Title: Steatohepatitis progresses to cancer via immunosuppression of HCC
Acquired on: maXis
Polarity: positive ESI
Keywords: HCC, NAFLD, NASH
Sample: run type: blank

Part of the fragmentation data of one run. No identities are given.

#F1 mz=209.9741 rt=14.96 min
strong (>30%): 84.959 125.986 143.997 162.006
medium (5-30%): 90.904 90.950 92.942 102.969 143.970 155.974 164.981 168.927 168.987 171.963 184.990 185.925 188.000 188.921

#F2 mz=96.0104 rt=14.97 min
strong (>30%): 87.004 96.009
medium (5-30%): 77.999 86.007

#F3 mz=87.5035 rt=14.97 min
strong (>30%): 74.939 77.002 77.999 81.937 82.997
medium (5-30%): 76.933 84.012

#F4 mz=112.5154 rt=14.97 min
strong (>30%): 87.004 88.004 90.947 97.009 99.013 100.943
medium (5-30%): 78.001 78.999 88.952 89.002 96.010 98.006 99.947 100.012 106.014 107.013 108.958 109.018

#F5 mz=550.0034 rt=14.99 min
strong (>30%): 526.991 538.501
medium (5-30%): 115.957 133.970 517.990 526.001 527.494 529.492 538.998
weak (<5%): 74.931 441.236 453.955 484.991 526.506 527.983 529.158 540.497 545.955

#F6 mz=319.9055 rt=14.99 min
strong (>30%): 180.887 249.881 267.895 295.889
medium (5-30%): 118.945 127.863 162.872 177.863 189.874 198.897 213.888 268.891 269.891 272.849 278.888 279.878 290.908 296.896

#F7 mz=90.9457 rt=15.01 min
strong (>30%): 87.004
medium (5-30%): 78.000 90.947
weak (<5%): 82.997

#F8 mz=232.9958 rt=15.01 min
strong (>30%): 84.959 191.971 192.977
medium (5-30%): 90.947 115.957 133.962 142.955 148.990 150.965 155.972 164.980 171.993 172.969 174.876 183.982 189.956 209.002 209.990
